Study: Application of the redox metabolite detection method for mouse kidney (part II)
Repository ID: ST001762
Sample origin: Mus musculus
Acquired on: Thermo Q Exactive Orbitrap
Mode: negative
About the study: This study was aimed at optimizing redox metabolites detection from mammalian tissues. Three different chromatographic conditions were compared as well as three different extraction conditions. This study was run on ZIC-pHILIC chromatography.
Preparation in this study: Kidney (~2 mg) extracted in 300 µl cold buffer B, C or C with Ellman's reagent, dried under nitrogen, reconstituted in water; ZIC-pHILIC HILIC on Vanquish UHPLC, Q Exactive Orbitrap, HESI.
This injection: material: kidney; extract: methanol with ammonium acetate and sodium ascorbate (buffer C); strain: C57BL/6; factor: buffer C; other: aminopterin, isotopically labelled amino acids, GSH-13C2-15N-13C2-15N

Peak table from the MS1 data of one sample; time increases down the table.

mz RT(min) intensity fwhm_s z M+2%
490.097 10.14 1.7e5 10 - -
341.109 10.14 1.6e5 17 - -
345.011 10.14 1.6e5 14 - -
256.094 10.14 1.6e5 9 - -
537.038 10.14 1.4e5 6 - -
505.072 10.14 1.3e5 11 - -
502.980 10.14 1.1e5 21 - -
293.997 10.14 1.1e5 11 - -
243.099 10.14 1.1e5 9 - -
168.955 10.14 1.1e5 15 - -
346.047 10.14 1.0e5 11 - -
224.083 10.14 9.6e4 6 - -
439.076 10.14 9.5e4 6 - -
598.142 10.14 9.0e4 6 - -
225.049 10.14 8.6e4 9 - -
136.992 10.14 8.4e4 15 - -
566.114 10.14 8.1e4 17 - -
395.095 10.14 7.9e4 6 - -
599.021 10.14 7.8e4 11 - -
679.131 10.16 3.4e5 12 1 -
466.132 10.18 4.1e5 11 1 -
268.086 10.18 3.5e5 12 1 -
208.046 10.18 2.7e5 24 - -
142.999 10.18 2.4e5 27 - -
697.142 10.18 2.3e5 10 1 -
210.029 10.18 2.2e5 13 - -
223.046 10.18 1.3e5 12 - -
111.020 10.18 1.2e5 23 - -
508.108 10.18 1.1e5 9 - -
310.072 10.18 1.1e5 11 - -
520.991 10.18 9.5e4 13 - -
298.025 10.18 8.5e4 17 - -
251.017 10.18 8.4e4 19 - -
107.934 10.18 8.3e4 15 - -
250.987 10.18 8.0e4 17 - -
164.057 10.21 7.6e5 23 - -
425.004 10.21 7.3e5 20 - -
271.105 10.21 4.6e5 12 1 -
613.143 10.21 3.9e5 12 1 5
628.059 10.21 1.7e5 16 - -
358.994 10.21 1.4e5 7 - -
487.021 10.21 1.4e5 23 1 -
531.051 10.21 1.2e5 10 - -
270.146 10.21 1.1e5 13 - -
440.999 10.21 1.1e5 15 - -
158.052 10.21 1.0e5 9 - -
265.148 10.21 9.6e4 11 - -
416.027 10.21 9.2e4 11 - -
250.145 10.21 8.1e4 18 - -
377.013 10.23 4.0e5 10 1 -
405.029 10.23 3.3e5 20 - -
423.040 10.25 5.4e5 17 1 -
351.098 10.25 2.9e5 12 1 -
417.053 10.25 2.5e5 13 1 -
361.039 10.25 2.2e5 12 1 -
147.038 10.25 1.6e5 17 - -
146.018 10.25 1.3e5 26 - -
246.977 10.25 1.2e5 20 - -
102.028 10.25 1.2e5 19 - -
318.020 10.25 9.2e4 16 - -
299.038 10.25 8.7e4 17 - -
243.028 10.27 3.9e5 13 - -
280.104 10.28 3.7e5 13 1 -
399.042 10.28 3.7e5 15 - -
258.038 10.28 3.7e5 14 - -
343.029 10.28 2.7e5 18 - -
441.050 10.28 2.6e5 18 - -
208.018 10.28 2.6e5 15 - -
171.041 10.28 2.3e5 17 - -
313.004 10.28 1.9e5 15 - -
281.028 10.28 1.9e5 14 - -
426.162 10.28 1.8e5 12 - -
209.020 10.28 1.3e5 15 - -
158.127 10.28 1.3e5 11 - -
408.033 10.28 1.2e5 16 - -
293.013 10.28 1.1e5 25 - -
662.159 10.28 1.1e5 13 1 -
383.000 10.28 1.0e5 5 - -
74.994 10.28 8.8e4 15 - -
275.032 10.28 7.9e4 15 - -
330.575 10.30 1.5e5 13 2 -
421.024 10.30 1.0e5 12 - -
259.130 10.32 2.3e5 10 - -
242.078 10.32 1.5e5 11 - -
112.987 10.32 1.2e5 9 - -
228.997 10.32 1.2e5 11 - -
390.982 10.32 1.1e5 15 - -
96.985 10.32 1.0e5 17 - -
283.141 10.32 1.0e5 13 - -
539.067 10.36 5.9e5 11 1 3
167.997 10.36 4.4e5 15 - -
557.079 10.36 2.7e5 10 1 -
260.089 10.36 2.6e5 11 - -
191.012 10.36 2.2e5 9 - -
166.054 10.36 1.9e5 38 - -
329.963 10.36 1.6e5 18 - -
144.976 10.36 1.5e5 51 - -
261.028 10.36 1.5e5 31 - -
151.985 10.36 1.5e5 15 - -
331.960 10.36 1.2e5 13 1 -
233.024 10.36 1.1e5 13 - -
437.034 10.36 1.1e5 17 - -
382.551 10.36 9.3e4 10 - -
579.060 10.36 8.9e4 5 - -
138.020 10.36 7.9e4 17 - -
439.050 10.38 1.6e5 16 - -
421.039 10.39 4.9e5 15 1 -
369.022 10.39 3.5e5 10 - -
120.012 10.39 3.0e5 15 - -
260.998 10.39 2.6e5 9 - -
281.126 10.39 1.7e5 12 1 -
561.050 10.39 1.6e5 11 1 -
127.004 10.39 1.5e5 35 - -
246.073 10.39 1.3e5 14 - -
250.946 10.39 1.2e5 13 - -
177.041 10.39 9.9e4 9 - -
233.078 10.41 3.3e5 13 - -
319.115 10.41 2.0e5 13 1 -
695.091 10.41 1.4e5 9 1 -
612.132 10.41 1.1e5 12 - -
587.065 10.41 9.8e4 9 - -
231.028 10.43 5.9e5 13 1 -
267.073 10.43 2.0e5 13 - -
380.048 10.43 1.9e5 12 1 -
113.024 10.43 1.5e5 45 - -
205.160 10.43 1.3e5 30 - -
231.135 10.43 1.0e5 14 - -
354.021 10.43 9.6e4 5 - -
330.131 10.43 9.1e4 15 - -
358.976 10.43 9.0e4 4 - -
386.067 10.43 9.0e4 10 1 -
227.033 10.43 8.9e4 11 - -
239.034 10.45 2.7e5 16 - -
236.024 10.45 1.8e5 12 - -
347.121 10.45 1.2e5 14 - -
103.004 10.46 7.9e5 17 - -
488.059 10.46 4.0e5 8 1 -
275.125 10.46 3.1e5 11 - -
230.015 10.46 1.7e5 13 - -
369.032 10.46 1.5e5 9 - -
303.013 10.46 8.9e4 11 - -
145.051 10.46 8.5e4 28 - -
310.979 10.46 7.7e4 9 - -
393.049 10.48 1.9e5 12 - -
400.991 10.48 1.2e5 12 - -
411.060 10.48 1.2e5 9 - -
330.953 10.48 1.2e5 10 - -
622.072 10.48 1.0e5 16 - -
307.007 10.50 7.5e5 10 - -
377.018 10.50 4.3e5 11 1 -
276.084 10.50 3.5e5 11 1 -
395.028 10.50 3.2e5 9 1 -
336.994 10.50 3.1e5 10 - -
455.925 10.50 2.2e5 17 - -
381.091 10.50 2.2e5 12 - -
365.037 10.50 2.1e5 16 1 -
230.997 10.50 1.7e5 11 - -
287.136 10.50 1.7e5 16 1 -
228.028 10.50 1.2e5 19 - -
204.999 10.50 1.2e5 35 - -
201.052 10.50 1.1e5 11 - -
376.021 10.50 1.1e5 9 - -
394.032 10.50 1.0e5 5 - -
245.007 10.50 9.9e4 12 - -
370.033 10.50 9.6e4 9 - -
366.975 10.52 9.0e4 10 - -
282.065 10.54 8.0e5 13 1 5
357.948 10.54 3.9e5 15 - -
261.007 10.54 3.5e5 10 - -
161.994 10.54 2.4e5 13 - -
574.963 10.54 1.9e5 10 - -
329.005 10.54 1.4e5 7 - -
337.126 10.54 1.3e5 11 - -
694.924 10.54 1.3e5 14 - -
217.989 10.54 1.0e5 15 - -
136.950 10.54 9.8e4 9 - -
219.062 10.54 9.6e4 15 - -
379.009 10.54 9.5e4 12 - -
119.050 10.54 8.3e4 19 - -
314.993 10.56 1.2e5 14 - -
219.978 10.57 7.7e5 13 - -
259.971 10.57 5.1e5 14 - -
196.951 10.57 3.7e5 13 - -
96.973 10.57 3.6e5 13 - -
201.004 10.57 3.6e5 17 - -
196.895 10.57 3.5e5 17 - -
390.901 10.57 3.4e5 9 - -
433.943 10.57 3.4e5 10 - -
672.941 10.57 3.1e5 9 - -
230.991 10.57 2.4e5 9 - -
715.985 10.57 2.0e5 11 - -
198.918 10.57 2.0e5 13 - -
555.866 10.57 1.8e5 5 - -
813.962 10.57 1.8e5 11 - -
291.012 10.57 1.7e5 13 - -
136.962 10.57 1.7e5 17 - -
770.921 10.57 1.5e5 9 - -
141.009 10.57 1.5e5 13 - -
174.017 10.57 1.3e5 22 - -
244.094 10.57 1.2e5 10 - -
